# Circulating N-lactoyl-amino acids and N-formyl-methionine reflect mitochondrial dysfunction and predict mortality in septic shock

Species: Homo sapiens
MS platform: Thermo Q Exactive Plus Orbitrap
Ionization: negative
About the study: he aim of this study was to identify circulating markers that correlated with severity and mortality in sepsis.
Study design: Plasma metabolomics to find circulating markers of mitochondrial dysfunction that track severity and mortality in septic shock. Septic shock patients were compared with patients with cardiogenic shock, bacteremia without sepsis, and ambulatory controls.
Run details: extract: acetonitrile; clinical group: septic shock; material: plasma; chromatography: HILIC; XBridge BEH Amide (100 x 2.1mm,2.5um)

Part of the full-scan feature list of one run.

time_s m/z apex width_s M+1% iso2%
196 391.104 5.3e5 18 23 -
196 257.151 4.8e5 13 13 -
196 267.109 4.8e5 9 - -
196 217.027 4.1e5 11 - -
196 179.054 2.8e5 9 - -
196 113.049 2.6e5 9 - -
196 265.061 2.5e5 12 - -
196 188.093 2.5e5 13 - -
196 197.046 2.2e5 23 - -
196 293.176 2.0e5 12 - -
196 292.071 2.0e5 11 - -
196 158.939 1.8e5 15 - -
196 302.066 1.8e5 9 24 38
196 275.037 1.4e5 13 - -
196 291.112 1.4e5 12 - -
196 427.080 1.4e5 13 - -
196 186.041 1.2e5 12 - -
196 168.832 1.2e5 15 - -
196 324.763 1.1e5 11 - -
196 383.013 9.3e4 7 - -
196 300.068 9.0e4 13 - -
196 203.129 7.2e4 12 - -
196 262.060 7.1e4 9 - -
196 293.073 7.0e4 9 - -
196 444.674 6.8e4 8 - -
196 178.034 6.2e4 15 - -
196 221.053 6.1e4 9 - -
196 277.033 5.4e4 11 - -
196 202.961 5.3e4 11 - -
196 222.029 5.1e4 12 - -
196 231.028 5.0e4 11 - -
196 442.677 4.6e4 8 - -
196 280.938 4.4e4 15 - -
196 241.031 3.8e4 9 - -
196 400.102 3.7e4 7 - -
197 190.054 8.2e5 12 9 6
197 239.093 7.3e5 13 12 -
197 160.842 5.6e5 30 - -
197 162.839 5.1e5 30 - -
197 161.009 4.9e5 18 - -
197 220.971 4.0e5 14 - -
197 135.045 3.9e5 11 - -
197 163.040 3.6e5 13 13 -
197 315.042 3.4e5 17 11 -
197 193.062 2.5e5 12 - -
197 166.835 2.4e5 14 - -
197 222.968 1.9e5 13 - -
197 172.098 1.7e5 12 - -
197 174.964 1.7e5 14 - -
197 219.024 1.6e5 12 - -
197 211.061 1.3e5 11 - -
197 149.025 1.2e5 9 - -
197 271.041 1.1e5 13 - -
197 443.257 1.1e5 18 - -
197 361.151 1.0e5 14 - -
197 134.865 9.8e4 49 - -
197 301.052 9.5e4 11 - -
197 134.038 9.2e4 13 - -
197 257.176 8.8e4 11 - -
197 419.221 8.4e4 7 - -
197 184.005 7.7e4 9 - -
197 225.065 7.3e4 6 - -
197 278.975 7.2e4 13 - -
197 159.845 7.2e4 14 - -
197 176.961 7.1e4 11 - -
197 313.120 7.0e4 11 - -
197 433.236 6.4e4 9 - -
197 294.068 6.2e4 7 - -
197 151.022 6.0e4 5 - -
197 186.002 5.7e4 7 - -
197 460.648 5.4e4 8 - -
197 250.093 5.4e4 7 - -
197 279.099 5.0e4 9 - -
197 260.044 4.6e4 6 - -
197 291.084 4.1e4 13 - -
197 199.007 4.1e4 17 - -
197 195.103 4.0e4 8 - -
198 200.035 3.7e5 8 - -
198 210.932 3.2e5 14 - -
198 279.112 1.7e5 8 - -
198 202.032 1.2e5 8 - -
198 161.842 7.3e4 17 - -
198 347.038 5.8e4 6 - -
198 281.108 5.2e4 12 - -
198 836.675 5.1e4 30 - -
198 528.264 5.0e4 13 - -
198 251.004 4.6e4 15 - -
198 221.971 4.5e4 15 - -
198 158.847 4.3e4 17 - -
198 236.928 3.9e4 24 - -
198 275.982 3.9e4 10 - -
198 336.101 3.4e4 5 - -
200 208.935 7.8e5 15 - -
200 330.919 4.7e5 14 22 51
200 211.049 4.3e5 10 - -
200 252.942 4.0e5 28 - -
200 209.034 4.0e5 7 - -
200 173.057 2.6e5 8 - -
200 312.909 2.0e5 18 24 39
200 276.978 1.8e5 15 - -
200 213.046 1.7e5 10 - -
200 211.031 1.4e5 7 - -
200 329.923 1.3e5 12 - -
200 510.279 1.0e5 19 - -
200 234.931 9.8e4 29 - -
200 277.090 9.0e4 8 - -
200 209.934 7.8e4 17 - -
200 250.982 5.6e4 9 - -
200 220.062 4.1e4 7 - -
201 214.997 1.6e5 16 - -
201 276.932 9.4e4 28 - -
201 253.019 9.3e4 17 - -
201 284.129 7.4e4 10 - -
201 348.090 6.2e4 8 - -
201 311.912 4.8e4 13 - -
201 175.072 4.2e4 7 - -
201 142.999 3.2e4 17 - -
202 346.093 2.1e5 10 - -
202 310.116 1.7e5 10 - -
202 216.993 5.5e4 14 - -
202 257.925 5.3e4 24 - -
202 286.912 4.6e4 16 - -
202 737.787 4.4e4 7 - -
202 196.986 3.2e4 13 - -
203 258.921 2.3e5 28 - -
203 367.055 9.0e4 7 - -
203 385.029 6.6e4 9 - -
204 245.078 5.9e5 9 9 -
204 305.099 9.1e4 9 - -
204 158.119 9.0e4 10 - -
204 282.052 6.8e4 7 - -
204 330.125 4.4e4 7 - -
206 185.022 3.7e5 13 7 32
206 509.276 2.8e5 21 - -
206 172.958 6.6e4 31 - -
206 276.055 5.9e4 10 - -
206 259.921 4.4e4 26 - -
206 294.148 4.1e4 6 - -
206 357.182 3.9e4 9 - -
206 332.122 3.1e4 5 - -
207 114.031 1.4e5 10 - -
207 193.013 1.2e5 9 - -
207 97.005 7.8e4 11 - -
207 195.011 4.1e4 9 - -
208 293.055 6.4e5 10 11 32
208 257.078 5.0e5 10 11 -
208 137.036 2.5e5 15 - -
208 248.024 7.8e4 12 - -
209 291.136 4.5e4 7 - -
209 162.042 4.0e4 10 - -
209 201.802 3.4e4 10 - -
210 164.836 1.2e5 21 - -
212 199.954 7.9e4 32 - -
212 301.121 5.4e4 5 - -
213 619.289 5.1e5 5 36 -
213 215.015 2.4e5 9 - -
213 599.321 1.5e5 5 - -
213 217.012 8.8e4 9 - -
213 621.305 6.0e4 5 - -
213 296.100 4.7e4 17 - -
213 232.925 4.6e4 23 - -
214 198.954 7.2e5 29 - -
214 597.306 1.7e5 5 30 -
214 332.077 1.1e5 9 - -
214 334.074 4.2e4 11 - -
215 595.289 3.3e5 5 29 -
215 200.031 7.7e4 18 - -
215 274.059 5.0e4 9 - -
215 647.867 4.2e4 9 - -
215 313.120 3.9e4 6 - -
215 278.055 3.6e4 6 - -
217 180.053 2.2e5 9 - -
217 204.030 3.8e4 9 - -
217 498.325 3.2e4 20 - -
217 783.007 3.2e4 12 - -
218 176.039 9.6e5 15 - -
218 569.274 8.8e4 6 - -
219 262.620 4.2e5 5 28 -
219 77.016 4.1e5 9 - -
219 139.985 3.8e5 9 - -
219 279.112 1.6e5 6 - -
219 526.248 1.1e5 6 33 -
219 405.119 7.2e4 4 - -
219 244.132 6.7e4 4 - -
219 281.109 5.6e4 5 - -
219 267.035 4.5e4 20 - -
219 257.240 3.2e4 11 - -
220 263.628 5.4e5 5 29 -
220 277.096 3.8e5 6 - -
220 528.264 3.0e5 5 - -
220 159.103 2.3e5 6 - -
220 242.117 2.2e5 5 - -
220 279.093 1.3e5 5 - -
220 252.088 1.2e5 6 - -
220 167.035 1.2e5 11 - -
220 197.130 9.5e4 5 - -
220 838.006 7.7e4 23 - -
220 350.088 7.2e4 4 - -
220 335.135 6.5e4 7 - -
220 329.483 5.9e4 28 - -
220 217.062 5.7e4 7 - -
220 498.991 5.5e4 12 - -
220 330.481 5.0e4 16 - -
220 695.333 5.0e4 15 - -
220 218.941 4.8e4 18 - -
220 476.183 4.8e4 9 - -
220 840.003 4.6e4 17 - -
220 499.656 4.6e4 15 - -
220 331.480 4.1e4 12 - -
220 544.085 4.0e4 6 - -
220 138.988 4.0e4 24 - -
220 301.983 3.9e4 12 - -
220 94.030 3.7e4 39 - -
220 250.976 3.7e4 13 - -
220 783.672 3.4e4 10 - -
222 85.005 9.6e5 51 - -
222 140.976 5.1e5 28 8 101
222 200.039 3.2e5 8 - -
222 611.380 2.8e5 6 30 -
222 195.976 2.7e5 27 - -
222 193.979 2.2e5 22 - -
222 127.051 2.1e5 8 - -
222 197.958 1.6e5 30 - -
222 125.946 1.3e5 28 - -
222 694.001 5.9e4 11 - -
222 354.986 5.0e4 9 - -
222 317.225 4.9e4 8 - -
222 837.340 4.9e4 17 - -
222 138.056 4.8e4 11 - -
222 132.030 3.9e4 10 - -
222 197.022 3.7e4 10 - -
222 303.980 3.6e4 12 - -
223 72.943 9.7e5 28 - -
223 70.946 9.1e5 27 - -
223 299.080 6.6e5 5 16 32
223 87.973 3.9e5 28 - -
223 175.098 3.1e5 6 - -
223 89.970 2.9e5 27 - -
223 112.015 2.1e5 18 - -
223 178.051 2.0e5 12 - -
223 264.101 1.9e5 5 - -
223 127.015 1.7e5 22 - -
223 123.949 1.4e5 23 - -
223 197.973 1.4e5 23 - -
223 122.025 1.0e5 33 - -
223 114.056 9.2e4 18 - -
223 429.242 8.7e4 6 - -
223 291.210 8.6e4 11 - -
223 106.923 8.6e4 27 - -
223 108.920 8.5e4 23 - -
223 303.233 8.3e4 18 - -
223 99.926 7.4e4 28 - -
223 197.068 7.1e4 11 - -
223 315.210 4.9e4 9 - -
223 209.068 4.7e4 12 - -
223 338.174 4.3e4 5 - -
223 91.032 3.9e4 6 - -
223 152.023 3.3e4 6 - -
223 327.486 3.3e4 21 - -
224 128.035 9.5e5 12 - -
224 166.018 8.3e5 7 - -
224 112.999 6.2e5 12 12 12
224 257.176 5.7e5 6 - -
224 105.019 3.5e5 11 - -
224 222.077 3.1e5 6 - -
224 196.029 2.1e5 7 - -
224 201.113 1.4e5 7 - -
224 121.033 1.3e5 8 - -
224 123.048 1.2e5 15 - -
224 351.166 1.0e5 5 - -
224 509.276 9.6e4 6 - -
224 288.779 9.5e4 16 - -
224 174.077 9.5e4 6 - -
224 336.160 9.2e4 4 - -
224 157.025 8.2e4 8 - -
224 157.051 7.9e4 15 - -
224 138.020 6.0e4 16 - -
224 185.082 5.9e4 17 - -
224 319.059 5.3e4 5 - -
224 695.998 5.1e4 13 - -
224 126.056 4.7e4 13 - -
224 319.241 3.6e4 10 - -
224 94.991 3.6e4 15 - -
225 142.051 9.8e5 15 11 -
225 88.004 8.8e5 12 - -
225 249.044 8.8e5 4 - -
225 112.986 7.9e5 13 - -
225 145.051 7.4e5 8 - -
225 131.035 7.1e5 12 7 -
225 221.111 6.8e5 4 - -
225 99.045 6.3e5 5 - -
225 173.082 6.0e5 7 - -
225 129.036 5.7e5 6 - -
225 158.082 5.6e5 7 - -
225 252.063 4.8e5 4 - -
225 151.007 4.7e5 5 - -
225 144.067 4.6e5 8 - -
225 139.017 4.6e5 6 - -
225 281.249 4.2e5 21 22 -
225 119.045 4.2e5 13 - -
225 183.139 3.9e5 4 - -
225 143.035 3.8e5 5 - -
225 159.066 3.7e5 10 - -
225 79.957 3.5e5 5 - -
225 189.004 3.4e5 8 - -
225 187.098 3.0e5 11 - -
225 130.051 2.8e5 16 - -
225 108.030 2.7e5 10 - -
225 574.095 2.7e5 6 32 -
225 260.096 2.6e5 5 - -
225 233.057 2.5e5 5 - -
225 126.031 2.5e5 17 - -
225 188.093 2.3e5 4 - -
225 217.035 2.1e5 5 - -
225 240.984 1.9e5 4 - -
225 132.055 1.6e5 4 - -
225 247.155 1.5e5 5 - -
225 152.002 1.4e5 4 - -
225 128.010 1.4e5 10 - -
225 163.007 1.4e5 11 - -
225 167.066 1.4e5 20 - -
225 121.044 1.3e5 6 - -
225 157.062 1.2e5 13 - -
225 120.049 1.0e5 13 - -
225 90.011 1.0e5 11 - -
225 91.051 9.6e4 26 - -
225 156.030 9.1e4 13 - -
225 127.040 8.1e4 15 - -
225 133.061 8.0e4 13 - -
225 208.062 6.7e4 14 - -
225 327.072 6.4e4 5 - -
225 155.046 6.2e4 22 - -
225 153.031 5.6e4 8 - -
225 199.098 3.7e4 12 - -
225 196.843 3.5e4 26 - -
226 111.045 8.7e5 4 - -
226 115.040 8.1e5 15 7 13
226 105.053 6.6e5 5 - -
226 101.027 6.0e5 6 - -
226 108.046 5.1e5 5 - -
226 279.233 5.1e5 17 21 -
226 283.264 5.0e5 18 19 -
226 94.981 4.8e5 5 - -
226 202.109 4.7e5 5 - -
226 85.030 4.6e5 6 - -
226 74.025 4.5e5 17 - -
226 180.034 4.2e5 5 - -
226 213.058 4.1e5 5 - -
226 145.014 3.8e5 12 - -
226 144.030 3.8e5 5 - -
226 234.081 3.6e5 6 - -
226 84.009 3.4e5 6 - -
226 138.998 2.8e5 4 - -
226 195.033 2.5e5 7 - -
226 249.061 2.5e5 7 - -
226 204.070 2.2e5 5 - -
226 101.029 2.2e5 5 - -
226 101.030 2.1e5 5 - -
226 251.021 1.9e5 7 - -
226 132.868 1.8e5 47 - -
226 108.063 1.8e5 5 - -
226 112.040 1.7e5 15 - -
226 187.061 1.6e5 7 - -
226 305.055 1.4e5 8 - -
226 245.139 1.3e5 8 - -
226 159.030 1.2e5 6 - -
226 186.114 1.2e5 5 - -
226 269.212 1.0e5 23 - -
226 110.025 1.0e5 26 - -
226 156.067 9.3e4 19 - -
226 247.100 9.2e4 5 - -
226 235.027 8.8e4 6 - -
226 171.103 8.6e4 41 - -
226 408.133 8.5e4 5 - -
226 116.072 8.1e4 11 - -
226 321.156 8.0e4 11 - -
226 250.039 7.3e4 10 - -
226 136.863 6.8e4 37 - -
226 171.066 6.8e4 25 - -
226 275.095 6.4e4 6 - -
226 250.025 6.0e4 8 - -
226 124.040 5.6e4 22 - -
226 126.020 5.0e4 28 - -
226 169.087 4.4e4 17 - -
226 567.172 4.0e4 6 - -
226 295.228 3.9e4 13 - -
228 100.004 2.4e5 10 - -
228 266.103 2.2e5 5 - -
228 190.018 1.5e5 4 - -
228 230.997 1.4e5 5 - -
228 143.071 1.3e5 43 - -
228 284.991 1.2e5 8 - -
228 88.041 1.2e5 21 - -
228 305.105 8.9e4 6 - -
228 500.279 8.0e4 7 - -
228 390.087 7.6e4 6 - -
228 128.047 7.5e4 5 - -
228 158.046 6.5e4 5 - -
228 150.056 5.7e4 14 - -
228 140.035 5.5e4 17 - -
